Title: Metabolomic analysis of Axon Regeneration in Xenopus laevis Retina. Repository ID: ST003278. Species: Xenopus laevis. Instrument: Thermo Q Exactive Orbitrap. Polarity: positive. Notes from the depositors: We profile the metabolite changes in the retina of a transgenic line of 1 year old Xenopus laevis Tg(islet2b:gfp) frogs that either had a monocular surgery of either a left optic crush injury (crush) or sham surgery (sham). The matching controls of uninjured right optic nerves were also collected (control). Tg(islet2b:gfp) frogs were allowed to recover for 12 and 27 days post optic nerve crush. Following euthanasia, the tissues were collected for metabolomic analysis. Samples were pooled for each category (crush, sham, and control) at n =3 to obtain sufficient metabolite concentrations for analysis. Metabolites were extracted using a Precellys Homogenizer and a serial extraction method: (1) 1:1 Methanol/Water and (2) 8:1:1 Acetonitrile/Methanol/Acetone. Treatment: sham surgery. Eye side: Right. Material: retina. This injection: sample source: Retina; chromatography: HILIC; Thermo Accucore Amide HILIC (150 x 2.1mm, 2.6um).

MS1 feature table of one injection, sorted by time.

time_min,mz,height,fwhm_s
0.55,140.0678,1.9e5,4
0.55,525.2865,1.8e5,4
0.55,394.2117,1.8e5,3
0.55,155.1175,1.8e5,7
0.55,616.3286,1.8e5,5
0.55,477.3087,1.8e5,8
0.55,117.1022,1.8e5,8
0.55,278.1165,1.7e5,4
0.55,284.4581,1.7e5,9
0.55,172.1328,1.7e5,14
0.55,134.0961,1.7e5,10
0.55,120.0807,1.6e5,6
0.55,258.3058,1.6e5,4
0.55,334.2860,1.5e5,6
0.55,613.3700,1.5e5,4
0.55,443.3328,1.4e5,9
0.55,169.1695,1.4e5,4
0.55,764.3808,1.4e5,8
0.55,550.6264,1.4e5,5
0.59,284.3386,7.9e5,6
0.59,82.0530,1.9e5,7
0.59,271.1508,1.9e5,7
0.62,102.1279,1.5e6,4
0.62,132.1016,1.5e6,4
0.62,139.1226,1.4e6,4
0.62,620.4349,1.4e6,4
0.62,432.2789,1.4e6,4
0.62,522.3177,1.4e6,4
0.62,95.0606,1.4e6,4
0.62,654.3958,1.3e6,4
0.62,277.1132,1.3e6,4
0.62,203.1749,1.2e6,4
0.62,228.2679,1.2e6,4
0.62,103.0949,1.2e6,4
0.62,296.2938,1.1e6,4
0.62,81.0452,1.1e6,4
0.62,597.3380,1.1e6,4
0.62,631.2989,1.1e6,4
0.62,328.2319,1.1e6,4
0.62,313.1974,1.1e6,4
0.62,365.1560,1.0e6,4
0.62,393.2080,1.0e6,4
0.62,493.3119,1.0e6,4
0.62,321.1299,1.0e6,4
0.62,312.2886,1.0e6,4
0.62,331.2080,1.0e6,4
0.62,326.3770,1.0e6,4
0.62,270.2782,9.8e5,4
0.62,641.3642,9.8e5,4
0.62,664.4609,9.5e5,4
0.62,698.4220,9.3e5,4
0.62,196.2054,9.3e5,4
0.62,123.0790,9.3e5,4
0.62,675.3252,8.9e5,4
0.62,543.2468,8.8e5,4
0.62,116.1070,8.7e5,4
0.62,587.2727,8.7e5,4
0.62,476.3050,8.6e5,4
0.62,215.1248,8.4e5,4
0.62,208.1173,8.3e5,4
0.62,240.1798,8.2e5,4
0.62,509.2860,8.0e5,4
0.62,144.9818,7.9e5,4
0.62,444.3305,7.8e5,4
0.62,132.0029,7.6e5,4
0.62,449.2858,7.6e5,4
0.62,472.3619,7.5e5,4
0.62,130.1588,7.4e5,4
0.62,242.2834,7.3e5,4
0.62,119.1178,7.2e5,4
0.62,87.0920,7.1e5,8
0.62,153.1382,7.1e5,4
0.62,537.3380,7.0e5,4
0.62,478.2914,6.8e5,4
0.62,100.1123,6.7e5,4
0.62,308.2421,6.6e5,4
0.62,685.3902,6.5e5,4
0.62,111.0917,6.4e5,4
0.62,372.2580,6.2e5,4
0.62,94.0654,6.2e5,4
0.62,141.1382,6.1e5,4
0.62,233.0779,6.0e5,4
0.62,302.2833,6.0e5,4
0.62,719.3509,5.7e5,4
0.62,277.1040,5.7e5,4
0.62,497.2341,5.3e5,5
0.62,195.1222,5.1e5,4
0.62,313.3202,5.1e5,4
0.62,280.2990,4.7e5,4
0.62,312.3614,4.7e5,4
0.62,729.4162,4.5e5,6
0.62,516.3879,4.5e5,4
0.62,506.3229,4.5e5,8
0.62,254.2834,4.4e5,5
0.62,387.0860,4.4e5,5
0.62,374.3405,4.4e5,4
0.62,121.0162,4.2e5,8
0.62,155.1440,4.2e5,5
0.62,742.4480,4.1e5,4
0.62,158.1536,4.1e5,4
